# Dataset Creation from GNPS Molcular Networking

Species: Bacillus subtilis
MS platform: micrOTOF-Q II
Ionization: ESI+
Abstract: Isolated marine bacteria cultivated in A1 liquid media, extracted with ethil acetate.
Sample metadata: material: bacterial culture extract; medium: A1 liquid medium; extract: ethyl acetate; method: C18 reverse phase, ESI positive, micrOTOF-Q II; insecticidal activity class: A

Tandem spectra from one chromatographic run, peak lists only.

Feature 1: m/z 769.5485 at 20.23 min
m/z  Height
100.048  23
109.099  37
130.078  21
161.122  22
261.206  21
270.108  22
280.098  22
300.057  22
312.114  45
321.210  24
322.226  21
325.140  23
337.232  37
339.118  21
347.260  39
349.212  21
355.268  21
361.238  51
362.234  59
384.230  22
409.290  34
414.290  30
444.322  23
445.284  51
462.220  21
475.271  23
503.358  30
513.189  21
525.391  23
609.414  100
610.438  35
621.412  22
717.843  31
754.466  23
767.256  29
767.516  37

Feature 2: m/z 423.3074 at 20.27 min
m/z  Height
91.045  15
104.111  15
105.068  44
107.105  14
130.057  15
258.104  15
272.110  18
277.157  14
277.237  14
281.230  19
287.187  14
297.172  15
301.202  17
308.146  16
312.173  14
317.214  14
319.226  23
321.074  19
338.255  15
343.264  22
345.278  14
348.158  16
355.262  32
355.415  14
359.266  14
367.214  17
369.269  100
378.148  14
386.266  15
387.265  19
389.279  19
390.197  15
391.167  16
396.159  14
403.240  14
405.223  15

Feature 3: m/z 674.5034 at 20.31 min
m/z  Height
105.024  3
105.098  3
115.068  4
117.089  18
119.081  4
130.063  3
269.124  3
291.222  25
293.106  4
309.223  6
312.113  7
324.112  3
340.175  3
348.108  3
349.256  17
351.270  4
360.139  4
367.275  4
371.103  4
407.299  12
408.295  7
412.305  3
423.332  4
425.309  5
466.345  4
483.344  7
485.178  3
523.383  4
576.263  3
657.474  56
658.475  19
659.496  5
671.454  3
672.227  3
672.441  5
674.501  100

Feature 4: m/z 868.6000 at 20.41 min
m/z  Height
289.130  2
309.119  3
312.167  2
330.389  4
331.192  2
333.201  3
335.229  3
339.176  3
343.173  3
367.191  3
370.275  2
385.176  4
387.292  4
404.182  4
406.255  2
412.306  4
413.373  3
416.132  3
430.364  3
431.303  4
445.295  68
446.293  100
446.791  4
446.889  3
447.293  84
448.308  23
449.308  6
450.245  3
460.225  2
461.310  4
478.317  3
487.307  3
489.315  4
583.274  3
742.104  3
868.592  3

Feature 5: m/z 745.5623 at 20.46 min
m/z  Height
91.050  2
93.063  3
95.081  3
105.074  3
107.082  6
109.101  4
119.084  6
121.096  3
123.115  5
133.096  4
135.110  3
137.128  4
145.096  3
269.225  33
270.229  11
287.237  100
288.238  25
289.244  5
305.246  98
306.251  29
307.245  4
324.173  2
337.248  4
369.275  36
370.279  12
385.274  11
386.280  4
387.288  54
388.293  18
405.300  14
406.292  4
421.287  3
423.313  10
440.341  3
709.545  4

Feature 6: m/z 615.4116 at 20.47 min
m/z  Height
130.040  2
138.055  1
144.075  1
273.190  1
275.179  1
280.190  10
281.191  1
282.273  1
286.178  2
287.248  2
291.234  3
293.108  2
293.200  2
295.118  3
306.222  1
335.030  1
344.243  1
346.231  1
364.263  1
373.292  1
376.153  1
382.130  1
385.337  2
386.135  1
422.313  1
429.305  1
449.299  2
484.148  1
535.235  1
561.306  1
582.466  1
596.314  1
597.417  2
613.328  2
613.523  2
615.411  100

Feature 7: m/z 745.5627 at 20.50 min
m/z  Height
95.083  5
105.067  3
107.087  4
109.098  6
111.117  2
121.097  5
123.116  8
133.097  5
269.225  42
270.226  10
271.234  2
287.236  100
288.238  23
289.243  3
305.245  95
306.250  21
324.116  3
337.258  2
369.279  23
370.282  6
385.270  5
386.276  4
387.287  44
388.285  10
389.303  3
403.277  3
405.298  19
406.300  6
421.283  3
423.301  9
424.316  3
445.305  2
709.521  3

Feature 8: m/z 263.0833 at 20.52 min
m/z  Height
113.038  26
114.035  8
115.050  7
116.051  3
126.030  5
140.048  100
141.059  15
160.899  2
160.981  2
165.042  2
166.065  3
167.066  22
168.064  3
169.048  3
185.072  9
195.061  4
213.061  4
261.125  3
263.080  71

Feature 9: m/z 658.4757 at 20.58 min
m/z  Height
91.048  8
105.068  8
107.081  16
117.076  9
158.058  8
270.023  7
283.240  15
287.250  28
288.229  14
301.247  17
302.252  11
305.244  100
306.251  17
319.220  11
333.196  9
335.219  10
336.140  8
337.232  13
339.139  8
348.276  8
374.117  9
396.149  9
401.201  8
447.336  10
449.222  8
451.310  12
487.345  8
495.206  9
515.385  8
615.424  8
619.403  11
639.310  11
640.313  8
655.419  13
656.434  8
658.468  78

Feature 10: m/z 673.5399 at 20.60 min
m/z  Height
101.054  7
107.081  10
115.078  13
117.091  29
175.132  9
283.243  100
285.255  7
291.209  34
301.254  76
302.260  14
305.241  8
312.121  10
319.264  8
331.260  7
333.151  9
337.241  10
338.081  7
348.084  8
349.260  38
354.287  7
373.257  11
391.240  9
407.296  13
426.464  7
428.205  8
464.166  8
465.346  8
493.815  7
523.376  7
537.432  8
615.394  15
617.427  10
655.476  10
657.477  83
658.471  29
671.423  21

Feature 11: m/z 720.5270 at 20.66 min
m/z  Height
100.082  2
124.029  2
266.136  3
269.097  2
283.113  2
296.127  3
310.103  4
329.132  2
335.115  2
341.102  3
347.246  3
364.097  2
366.132  2
380.268  2
393.288  3
399.158  3
403.248  3
406.193  3
418.234  5
423.235  2
436.159  2
441.114  2
467.219  3
473.253  2
577.499  3
584.279  2
610.854  2
669.338  3
686.391  2
687.422  3
690.394  2
704.348  2
705.347  2
709.785  2
718.323  3
720.518  100

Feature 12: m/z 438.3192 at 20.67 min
m/z  Height
95.010  5
105.066  19
115.073  4
119.084  16
120.112  5
283.082  5
285.270  5
288.122  5
292.102  8
296.014  5
305.109  11
306.120  19
307.122  8
310.091  7
324.084  7
327.236  6
335.218  11
348.110  36
349.121  30
350.118  20
353.050  5
357.212  6
358.946  5
367.261  18
369.281  34
370.282  9
385.269  100
386.284  21
387.292  17
388.301  8
403.912  5
405.250  5
412.289  5
418.307  5
436.162  35
438.323  26

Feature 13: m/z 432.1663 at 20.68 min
m/z  Height
105.064  22
111.082  5
117.082  4
119.085  3
131.100  5
135.102  5
255.085  13
269.107  6
273.123  4
275.194  4
280.060  4
281.101  9
282.100  40
283.089  15
287.195  5
291.169  4
310.094  71
311.091  35
328.097  4
333.186  4
341.278  4
361.171  6
363.311  4
389.193  4
389.309  4
397.285  6
398.339  5
402.110  4
409.154  4
412.330  3
414.144  5
415.165  6
416.310  5
430.182  4
430.265  7
432.170  100

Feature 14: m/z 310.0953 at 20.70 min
m/z  Height
91.054  26
101.053  11
121.086  10
139.117  12
145.094  16
167.077  8
181.060  5
253.057  9
253.841  5
255.097  7
257.173  9
264.138  7
268.095  9
269.154  11
273.095  9
273.336  8
275.197  24
276.194  7
277.214  7
278.017  8
279.113  10
280.086  36
280.865  7
281.092  65
282.103  50
282.349  6
283.112  5
285.138  11
290.212  11
292.930  8
294.106  8
296.025  7
298.088  4
307.118  6
308.185  7
310.098  100

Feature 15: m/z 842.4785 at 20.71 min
m/z  Height
130.052  67
135.073  55
154.078  53
211.135  41
269.223  44
299.251  44
301.148  56
322.203  48
324.144  89
326.181  100
333.199  43
334.274  42
370.076  47
371.234  59
405.279  50
414.272  53
417.186  51
427.250  45
428.271  42
445.277  53
450.204  55
454.234  43
458.254  41
484.347  46
501.162  44
506.291  41
508.142  39
530.212  44
554.302  48
569.023  42
576.316  43
577.187  43
596.440  86
634.354  42
743.412  45
815.480  72

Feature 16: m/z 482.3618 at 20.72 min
m/z  Height
105.084  24
112.036  24
127.117  25
146.096  30
269.103  34
269.178  25
283.104  33
284.115  29
295.093  24
296.119  34
298.066  29
302.124  23
305.108  23
308.112  34
311.112  30
311.224  31
327.829  24
340.301  30
349.194  31
353.245  55
381.331  24
382.332  35
391.397  28
399.169  25
409.302  100
410.302  27
411.323  30
423.133  26
428.306  32
430.204  23
435.301  25
449.290  31
466.254  28
466.376  42
479.301  23
480.320  43

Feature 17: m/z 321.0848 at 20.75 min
m/z  Height
95.047  3
95.081  3
98.058  2
105.074  4
109.095  4
119.091  3
121.095  3
125.087  3
131.083  3
140.044  3
142.058  3
150.133  3
178.068  2
179.053  4
231.092  2
261.071  21
261.174  2
262.071  6
271.072  4
278.933  3
279.077  77
280.080  25
281.168  3
281.905  3
285.163  3
285.249  2
287.146  2
289.061  15
290.063  2
293.101  4
303.216  3
305.143  5
305.241  4
307.070  100
308.079  4
319.209  5

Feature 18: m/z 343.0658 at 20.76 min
m/z  Height
90.988  5
91.062  9
98.978  7
107.088  11
112.114  10
130.078  8
163.172  11
210.988  6
259.176  8
264.087  9
267.185  10
269.097  9
273.245  7
285.241  8
290.239  6
291.208  14
296.293  100
296.720  6
297.285  13
298.177  10
300.196  9
306.130  8
307.230  10
311.102  6
314.229  7
314.666  6
315.903  5
316.026  7
316.160  29
324.275  11
325.229  6
326.200  8
341.262  22
341.351  14
343.068  45

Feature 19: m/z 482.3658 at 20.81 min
m/z  Height
99.074  40
111.061  24
115.062  21
116.057  21
117.084  25
118.062  27
119.085  20
157.122  24
279.207  23
284.110  22
290.057  26
306.182  21
316.086  22
323.097  27
327.221  21
330.147  41
330.238  24
340.096  23
345.250  33
360.200  24
363.237  22
390.222  26
392.205  21
395.291  22
397.188  21
409.310  26
410.302  21
427.303  45
428.297  31
429.346  21
445.320  23
446.312  22
451.092  21
465.327  100
466.300  23
480.336  31

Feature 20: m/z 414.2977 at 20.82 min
m/z  Height
95.079  9
101.078  6
107.080  14
111.095  6
131.090  7
135.117  5
147.140  7
156.097  6
227.202  6
264.091  6
269.084  5
269.149  5
279.130  6
283.131  5
289.201  7
296.195  6
301.212  10
308.098  5
310.167  6
339.276  6
345.278  6
350.300  5
352.213  7
354.252  12
355.275  5
372.257  5
379.293  16
382.068  6
385.149  7
395.295  100
396.294  34
397.295  52
398.294  20
399.309  5
412.320  9
412.416  16

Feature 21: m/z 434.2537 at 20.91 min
m/z  Height
95.079  14
99.080  13
104.103  15
105.065  53
107.098  13
110.055  12
115.052  13
116.015  12
120.024  12
123.082  24
124.083  12
130.049  62
131.085  14
144.097  12
147.120  19
162.015  12
165.055  13
235.169  14
281.166  14
282.117  13
286.186  13
291.195  34
292.198  35
311.126  13
321.244  26
335.274  15
339.268  62
340.142  16
365.250  21
366.283  21
372.219  15
384.294  100
394.214  15
415.302  14
416.028  16
432.249  31

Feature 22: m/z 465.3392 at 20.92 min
m/z  Height
95.081  13
105.072  42
109.072  12
121.088  12
123.142  12
126.051  14
260.296  12
264.218  13
267.174  13
284.110  12
293.103  11
295.114  40
296.149  11
303.193  16
319.119  16
320.105  16
321.116  24
323.100  43
338.140  36
339.132  21
348.123  11
349.101  12
363.171  11
364.140  13
376.109  12
378.130  12
395.292  100
396.301  18
397.309  69
413.300  59
414.320  30
415.313  29
422.160  19
430.266  11
433.326  13
463.306  24

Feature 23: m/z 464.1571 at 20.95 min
m/z  Height
105.073  15
107.089  6
147.065  7
272.151  7
293.172  6
295.120  20
296.123  8
305.149  6
306.108  14
317.120  11
319.116  12
320.127  13
323.108  8
324.116  8
332.119  6
338.120  25
347.091  8
348.112  46
367.288  8
370.305  6
376.105  20
377.284  7
378.115  7
384.275  6
388.109  6
393.274  8
395.285  31
406.104  8
412.288  11
413.301  25
429.277  6
431.154  6
436.154  6
445.288  6
462.357  8
464.155  100

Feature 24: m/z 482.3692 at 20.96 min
m/z  Height
97.061  12
99.075  71
105.063  29
109.098  12
110.066  31
115.070  58
117.088  57
146.058  14
157.121  17
158.140  13
260.095  16
269.140  18
273.187  21
306.133  15
309.211  16
323.101  13
325.175  13
345.236  30
349.274  13
367.269  15
371.074  13
373.241  13
381.300  12
406.109  12
409.313  33
410.311  25
428.258  14
448.320  13
451.117  13
452.234  14
452.996  12
464.158  31
465.157  16
465.339  100
466.331  50
480.181  19

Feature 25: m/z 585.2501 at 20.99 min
m/z  Height
100.070  6
109.103  3
111.046  3
131.038  4
268.108  5
269.090  7
270.032  4
297.099  4
307.109  5
310.107  7
319.124  15
320.121  6
321.123  7
324.116  5
327.091  4
338.119  5
339.106  3
348.110  100
349.118  21
351.153  41
352.149  6
362.131  30
363.129  13
365.146  5
373.278  4
394.161  22
395.155  5
405.146  5
412.289  4
436.160  21
437.194  7
439.172  3
582.292  4
582.426  5
583.422  3
585.251  87

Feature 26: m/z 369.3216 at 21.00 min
m/z  Height
91.052  34
95.081  28
97.012  20
97.056  29
105.068  87
107.071  30
109.097  56
111.078  28
121.114  25
122.021  31
123.078  27
125.101  100
134.101  43
177.120  25
235.178  27
256.133  23
263.111  22
263.184  20
283.271  27
297.244  21
308.131  58
309.269  75
320.100  31
328.267  29
333.306  33
334.233  22
335.335  23
336.237  21
349.091  29
349.225  34
350.214  30
351.290  79
352.308  55
353.298  21
355.213  27
367.227  51

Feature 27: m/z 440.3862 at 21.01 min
m/z  Height
91.051  4
105.068  8
109.111  5
113.093  5
119.086  6
121.095  5
145.104  3
258.221  2
262.131  3
272.081  3
277.078  2
278.106  3
280.147  27
281.150  6
282.225  2
285.221  2
308.137  9
312.105  3
319.101  3
330.135  2
351.303  34
352.312  3
353.309  3
369.312  100
370.313  28
371.255  3
377.310  3
381.285  3
385.287  3
387.317  34
388.327  7
419.129  3
421.336  2
423.217  2
438.096  2
438.289  6

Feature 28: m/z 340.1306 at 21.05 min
m/z  Height
91.048  5
92.057  6
95.081  4
98.067  4
99.082  3
103.047  3
105.056  3
106.063  9
116.054  4
117.078  3
119.092  3
124.042  3
125.096  4
129.029  4
134.106  3
146.068  3
204.133  3
255.092  3
261.244  3
264.179  4
269.097  4
271.187  4
275.103  3
282.107  4
287.222  3
288.224  3
294.120  4
296.293  14
305.242  3
307.224  3
310.151  3
320.254  3
322.099  3
338.156  4
338.243  3
340.135  100

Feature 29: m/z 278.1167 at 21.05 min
m/z  Height
93.075  2
97.014  3
97.059  2
102.051  8
103.053  5
104.059  5
105.082  11
107.027  3
111.043  7
120.078  3
121.061  10
128.044  10
130.063  13
141.063  7
146.057  33
147.117  7
174.052  6
276.104  4
278.114  100

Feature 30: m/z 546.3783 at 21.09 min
m/z  Height
93.070  9
98.094  7
103.053  20
105.069  4
107.100  4
116.046  4
118.059  8
121.063  84
122.068  11
133.064  4
135.114  4
145.093  4
165.996  4
337.276  4
355.257  10
356.224  5
380.330  27
381.332  18
408.023  6
414.159  4
433.293  4
449.360  6
475.318  100
476.326  45
476.471  5
477.339  8
481.315  4
493.333  80
493.544  4
494.331  36
495.337  14
511.171  6
511.344  5
525.071  4
527.216  4
544.408  66
